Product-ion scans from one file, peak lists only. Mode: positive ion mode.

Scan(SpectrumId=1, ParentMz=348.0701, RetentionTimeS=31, mz_values=np.array([136.062,348.071]), intensity_values=np.array([100,56]))

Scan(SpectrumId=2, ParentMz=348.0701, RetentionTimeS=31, mz_values=np.array([136.062,348.071]), intensity_values=np.array([100,59]))

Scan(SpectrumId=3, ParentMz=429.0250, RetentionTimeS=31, mz_values=np.array([132.987,236.998]), intensity_values=np.array([18,100]))

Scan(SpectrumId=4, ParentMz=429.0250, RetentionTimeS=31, mz_values=np.array([132.987,236.998]), intensity_values=np.array([18,100]))

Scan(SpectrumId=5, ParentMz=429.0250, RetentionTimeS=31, mz_values=np.array([132.987,236.998]), intensity_values=np.array([19,100]))

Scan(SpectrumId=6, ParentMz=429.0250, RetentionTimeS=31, mz_values=np.array([132.987,236.998]), intensity_values=np.array([20,100]))

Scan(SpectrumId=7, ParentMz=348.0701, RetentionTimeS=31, mz_values=np.array([97.028,136.062,348.071]), intensity_values=np.array([4,100,47]))

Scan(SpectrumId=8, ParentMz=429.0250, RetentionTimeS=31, mz_values=np.array([132.987,236.998]), intensity_values=np.array([19,100]))

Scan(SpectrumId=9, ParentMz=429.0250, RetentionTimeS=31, mz_values=np.array([132.987,236.998]), intensity_values=np.array([19,100]))

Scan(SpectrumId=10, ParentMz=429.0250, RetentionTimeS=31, mz_values=np.array([132.987,236.998]), intensity_values=np.array([20,100]))

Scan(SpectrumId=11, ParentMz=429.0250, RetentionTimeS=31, mz_values=np.array([132.987,236.998]), intensity_values=np.array([21,100]))

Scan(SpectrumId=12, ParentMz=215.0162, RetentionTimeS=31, mz_values=np.array([64.787,215.016]), intensity_values=np.array([2,100]))

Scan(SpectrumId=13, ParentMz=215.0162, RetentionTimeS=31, mz_values=np.array([70.065,120.912,168.156,215.016]), intensity_values=np.array([3,2,2,100]))

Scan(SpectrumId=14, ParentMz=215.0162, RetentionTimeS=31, mz_values=np.array([70.065,215.016]), intensity_values=np.array([20,100]))

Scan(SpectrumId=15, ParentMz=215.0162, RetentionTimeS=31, mz_values=np.array([70.065,215.016]), intensity_values=np.array([10,100]))

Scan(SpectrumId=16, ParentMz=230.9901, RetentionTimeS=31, mz_values=np.array([70.065,116.071]), intensity_values=np.array([100,98]))

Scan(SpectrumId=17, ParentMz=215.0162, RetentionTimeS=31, mz_values=np.array([197.006,215.016]), intensity_values=np.array([1,100]))

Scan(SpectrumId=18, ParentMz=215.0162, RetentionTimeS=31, mz_values=np.array([215.016]), intensity_values=np.array([100]))

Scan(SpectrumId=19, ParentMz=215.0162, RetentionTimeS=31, mz_values=np.array([215.016]), intensity_values=np.array([100]))

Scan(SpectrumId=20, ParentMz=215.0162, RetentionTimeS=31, mz_values=np.array([70.065,197.006,215.016]), intensity_values=np.array([1,1,100]))

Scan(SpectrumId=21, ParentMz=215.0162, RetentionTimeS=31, mz_values=np.array([70.065,197.007,215.016]), intensity_values=np.array([1,1,100]))

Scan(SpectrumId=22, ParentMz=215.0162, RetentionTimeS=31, mz_values=np.array([70.065,215.016]), intensity_values=np.array([2,100]))

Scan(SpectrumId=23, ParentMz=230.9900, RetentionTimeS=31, mz_values=np.array([116.071,230.990]), intensity_values=np.array([29,100]))

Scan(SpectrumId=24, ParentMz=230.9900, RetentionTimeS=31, mz_values=np.array([230.990,231.098]), intensity_values=np.array([100,64]))

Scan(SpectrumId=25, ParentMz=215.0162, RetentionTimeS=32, mz_values=np.array([70.065,215.016]), intensity_values=np.array([1,100]))

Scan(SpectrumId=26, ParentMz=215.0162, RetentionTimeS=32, mz_values=np.array([93.000,215.016]), intensity_values=np.array([1,100]))

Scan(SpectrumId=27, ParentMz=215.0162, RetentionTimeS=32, mz_values=np.array([70.065,215.016]), intensity_values=np.array([1,100]))

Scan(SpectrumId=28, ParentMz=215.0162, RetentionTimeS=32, mz_values=np.array([70.065,215.016]), intensity_values=np.array([3,100]))

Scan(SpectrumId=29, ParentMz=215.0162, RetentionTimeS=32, mz_values=np.array([70.065,215.016]), intensity_values=np.array([2,100]))

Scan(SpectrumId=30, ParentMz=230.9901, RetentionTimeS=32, mz_values=np.array([116.071,230.990]), intensity_values=np.array([21,100]))

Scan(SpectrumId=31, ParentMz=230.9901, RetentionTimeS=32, mz_values=np.array([116.071,230.990]), intensity_values=np.array([44,100]))

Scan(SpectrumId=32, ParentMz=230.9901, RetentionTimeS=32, mz_values=np.array([230.991]), intensity_values=np.array([100]))

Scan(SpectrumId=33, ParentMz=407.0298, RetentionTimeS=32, mz_values=np.array([193.034,215.016,216.019,217.020,230.990,251.070,407.030]), intensity_values=np.array([3,100,7,1,3,1,1]))

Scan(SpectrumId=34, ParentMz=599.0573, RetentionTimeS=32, mz_values=np.array([129.018,147.029,175.024,193.034,210.061,215.016,216.019,230.990,308.091,407.044]), intensity_values=np.array([5,3,3,3,11,100,7,3,17,11]))

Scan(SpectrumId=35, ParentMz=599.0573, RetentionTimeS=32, mz_values=np.array([145.035,407.031]), intensity_values=np.array([95,100]))

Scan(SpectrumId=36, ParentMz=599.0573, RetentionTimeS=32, mz_values=np.array([127.024,145.035,407.031]), intensity_values=np.array([78,100,100]))

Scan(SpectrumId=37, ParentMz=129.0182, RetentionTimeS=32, mz_values=np.array([128.019,129.018]), intensity_values=np.array([2,100]))

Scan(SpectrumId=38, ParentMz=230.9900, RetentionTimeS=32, mz_values=np.array([116.071,230.990]), intensity_values=np.array([71,100]))

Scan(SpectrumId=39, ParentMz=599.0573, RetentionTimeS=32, mz_values=np.array([389.021,407.031]), intensity_values=np.array([21,100]))

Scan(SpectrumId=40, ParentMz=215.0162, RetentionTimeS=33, mz_values=np.array([58.065,215.016]), intensity_values=np.array([1,100]))

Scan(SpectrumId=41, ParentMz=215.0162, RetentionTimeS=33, mz_values=np.array([215.016,215.131]), intensity_values=np.array([100,1]))

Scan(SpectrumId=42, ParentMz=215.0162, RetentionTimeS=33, mz_values=np.array([70.065,215.016]), intensity_values=np.array([2,100]))

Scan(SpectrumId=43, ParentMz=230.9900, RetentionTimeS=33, mz_values=np.array([116.070,230.990]), intensity_values=np.array([52,100]))

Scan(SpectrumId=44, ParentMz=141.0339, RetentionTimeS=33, mz_values=np.array([141.034,141.047]), intensity_values=np.array([32,100]))

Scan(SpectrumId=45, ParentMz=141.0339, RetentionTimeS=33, mz_values=np.array([140.037,141.034]), intensity_values=np.array([5,100]))

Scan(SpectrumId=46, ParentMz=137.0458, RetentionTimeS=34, mz_values=np.array([137.046]), intensity_values=np.array([100]))

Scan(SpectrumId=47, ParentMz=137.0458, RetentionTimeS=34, mz_values=np.array([137.046]), intensity_values=np.array([100]))

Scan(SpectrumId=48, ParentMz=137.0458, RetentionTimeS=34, mz_values=np.array([137.046]), intensity_values=np.array([100]))

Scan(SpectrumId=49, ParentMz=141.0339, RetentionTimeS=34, mz_values=np.array([141.034,141.047,141.069,141.075]), intensity_values=np.array([20,100,1,1]))

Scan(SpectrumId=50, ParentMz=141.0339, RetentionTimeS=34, mz_values=np.array([141.034,141.047]), intensity_values=np.array([31,100]))

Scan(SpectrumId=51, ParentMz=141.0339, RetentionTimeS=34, mz_values=np.array([141.005,141.034,141.047]), intensity_values=np.array([1,100,94]))

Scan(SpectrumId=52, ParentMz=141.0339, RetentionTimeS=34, mz_values=np.array([141.034,141.047]), intensity_values=np.array([28,100]))

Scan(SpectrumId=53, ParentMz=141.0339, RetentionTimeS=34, mz_values=np.array([141.034,141.047]), intensity_values=np.array([100,91]))

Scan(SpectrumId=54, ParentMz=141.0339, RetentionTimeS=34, mz_values=np.array([141.034,141.047]), intensity_values=np.array([75,100]))

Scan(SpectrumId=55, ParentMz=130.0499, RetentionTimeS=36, mz_values=np.array([130.050]), intensity_values=np.array([100]))

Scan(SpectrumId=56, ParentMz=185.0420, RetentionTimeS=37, mz_values=np.array([75.076,185.042]), intensity_values=np.array([41,100]))

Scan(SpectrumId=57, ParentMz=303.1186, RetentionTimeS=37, mz_values=np.array([84.081,257.113,303.119]), intensity_values=np.array([100,45,91]))

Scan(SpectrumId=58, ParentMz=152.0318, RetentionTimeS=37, mz_values=np.array([152.032,152.051,152.070]), intensity_values=np.array([100,61,41]))

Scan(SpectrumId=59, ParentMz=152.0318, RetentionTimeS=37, mz_values=np.array([152.032,152.070]), intensity_values=np.array([100,39]))

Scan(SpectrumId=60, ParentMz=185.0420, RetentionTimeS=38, mz_values=np.array([185.042,185.129]), intensity_values=np.array([100,28]))

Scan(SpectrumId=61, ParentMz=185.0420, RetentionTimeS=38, mz_values=np.array([185.042,185.128]), intensity_values=np.array([100,29]))

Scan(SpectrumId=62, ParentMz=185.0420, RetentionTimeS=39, mz_values=np.array([75.076,185.042]), intensity_values=np.array([62,100]))

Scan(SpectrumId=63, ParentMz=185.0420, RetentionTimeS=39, mz_values=np.array([75.076,185.042]), intensity_values=np.array([93,100]))

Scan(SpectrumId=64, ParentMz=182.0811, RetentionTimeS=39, mz_values=np.array([158.154,182.081]), intensity_values=np.array([7,100]))

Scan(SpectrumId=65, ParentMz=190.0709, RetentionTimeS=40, mz_values=np.array([190.071]), intensity_values=np.array([100]))

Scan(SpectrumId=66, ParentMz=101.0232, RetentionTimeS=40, mz_values=np.array([101.023]), intensity_values=np.array([100]))

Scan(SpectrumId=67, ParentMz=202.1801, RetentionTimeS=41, mz_values=np.array([54.955,202.180]), intensity_values=np.array([19,100]))

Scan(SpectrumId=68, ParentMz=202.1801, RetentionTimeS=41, mz_values=np.array([102.092,202.180]), intensity_values=np.array([33,100]))

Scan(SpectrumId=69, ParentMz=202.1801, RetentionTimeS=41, mz_values=np.array([102.091,202.181]), intensity_values=np.array([13,100]))

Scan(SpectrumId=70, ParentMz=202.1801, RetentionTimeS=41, mz_values=np.array([102.092,202.180]), intensity_values=np.array([12,100]))

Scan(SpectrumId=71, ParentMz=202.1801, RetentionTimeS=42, mz_values=np.array([102.091,202.180]), intensity_values=np.array([60,100]))

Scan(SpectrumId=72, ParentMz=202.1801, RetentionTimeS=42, mz_values=np.array([102.091,202.181]), intensity_values=np.array([70,100]))

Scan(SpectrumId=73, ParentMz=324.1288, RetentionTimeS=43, mz_values=np.array([324.193]), intensity_values=np.array([100]))

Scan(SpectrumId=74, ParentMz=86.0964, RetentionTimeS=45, mz_values=np.array([69.070,86.096]), intensity_values=np.array([19,100]))

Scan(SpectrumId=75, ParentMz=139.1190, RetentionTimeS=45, mz_values=np.array([47.053,68.997,74.087,92.110,111.008,139.119]), intensity_values=np.array([1,1,1,100,2,36]))

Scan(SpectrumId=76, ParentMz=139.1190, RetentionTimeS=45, mz_values=np.array([47.053,68.997,74.087,92.110,111.008,139.119]), intensity_values=np.array([1,4,1,100,7,33]))

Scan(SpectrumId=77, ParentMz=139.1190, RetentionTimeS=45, mz_values=np.array([68.997,92.110,111.008,139.119]), intensity_values=np.array([2,100,4,33]))

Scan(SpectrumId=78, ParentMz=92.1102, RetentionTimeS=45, mz_values=np.array([47.053,74.087,92.110]), intensity_values=np.array([14,24,100]))

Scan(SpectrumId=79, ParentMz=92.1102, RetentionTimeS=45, mz_values=np.array([47.053,74.087,92.110]), intensity_values=np.array([18,10,100]))

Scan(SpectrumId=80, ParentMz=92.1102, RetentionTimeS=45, mz_values=np.array([46.064,47.053,92.110]), intensity_values=np.array([30,70,100]))

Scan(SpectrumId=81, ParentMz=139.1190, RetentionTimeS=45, mz_values=np.array([46.064,47.053,55.018,68.997,74.087,92.110,111.008,139.119]), intensity_values=np.array([2,7,2,29,4,100,17,12]))

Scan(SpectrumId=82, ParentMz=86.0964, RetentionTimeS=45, mz_values=np.array([69.070,86.096]), intensity_values=np.array([18,100]))

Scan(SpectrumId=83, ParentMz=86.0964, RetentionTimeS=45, mz_values=np.array([69.070,86.096]), intensity_values=np.array([19,100]))

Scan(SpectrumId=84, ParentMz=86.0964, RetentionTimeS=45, mz_values=np.array([86.060,86.096]), intensity_values=np.array([100,54]))

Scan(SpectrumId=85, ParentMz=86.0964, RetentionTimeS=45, mz_values=np.array([86.060,86.096]), intensity_values=np.array([100,46]))

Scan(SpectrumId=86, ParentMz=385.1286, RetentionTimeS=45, mz_values=np.array([385.129]), intensity_values=np.array([100]))

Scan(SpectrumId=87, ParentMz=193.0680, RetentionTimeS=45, mz_values=np.array([190.071,193.068]), intensity_values=np.array([35,100]))

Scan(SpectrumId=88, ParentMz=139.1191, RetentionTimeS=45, mz_values=np.array([47.053,68.997,74.087,92.110,111.008,139.119]), intensity_values=np.array([1,2,1,100,3,33]))

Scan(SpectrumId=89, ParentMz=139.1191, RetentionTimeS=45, mz_values=np.array([47.053,68.997,74.087,92.110,111.008,139.119]), intensity_values=np.array([1,4,1,100,9,34]))

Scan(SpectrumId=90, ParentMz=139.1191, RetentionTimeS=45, mz_values=np.array([47.053,68.997,92.110,111.008,139.119]), intensity_values=np.array([1,3,100,6,34]))

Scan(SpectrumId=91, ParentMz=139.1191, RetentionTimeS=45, mz_values=np.array([47.053,68.997,74.087,77.027,92.047,92.110,111.008,112.011,129.019,139.119]), intensity_values=np.array([1,20,3,1,1,100,35,1,1,27]))

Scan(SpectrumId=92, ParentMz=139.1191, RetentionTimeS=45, mz_values=np.array([47.053,68.997,92.110,111.008,139.119]), intensity_values=np.array([1,9,100,18,34]))

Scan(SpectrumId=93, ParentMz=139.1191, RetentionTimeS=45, mz_values=np.array([68.997,92.110,111.008,139.119]), intensity_values=np.array([17,100,30,31]))

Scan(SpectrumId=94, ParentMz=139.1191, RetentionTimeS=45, mz_values=np.array([68.997,92.110,111.008,139.119]), intensity_values=np.array([21,100,39,32]))

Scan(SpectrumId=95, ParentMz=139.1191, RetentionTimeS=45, mz_values=np.array([68.997,92.110,111.008,139.119]), intensity_values=np.array([24,100,41,27]))

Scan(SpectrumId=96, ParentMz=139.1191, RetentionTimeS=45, mz_values=np.array([68.997,92.110,111.008,139.119]), intensity_values=np.array([24,100,40,29]))

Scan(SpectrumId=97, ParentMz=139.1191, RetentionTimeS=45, mz_values=np.array([68.997,92.110,111.008,139.119]), intensity_values=np.array([24,100,40,28]))

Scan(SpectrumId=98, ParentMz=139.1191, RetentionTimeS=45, mz_values=np.array([68.997,92.110,111.008,139.119]), intensity_values=np.array([24,100,39,30]))

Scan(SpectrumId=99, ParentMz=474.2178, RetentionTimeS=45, mz_values=np.array([86.096,132.102,474.219]), intensity_values=np.array([36,100,2]))

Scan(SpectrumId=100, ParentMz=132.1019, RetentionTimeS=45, mz_values=np.array([86.096,132.102]), intensity_values=np.array([100,32]))
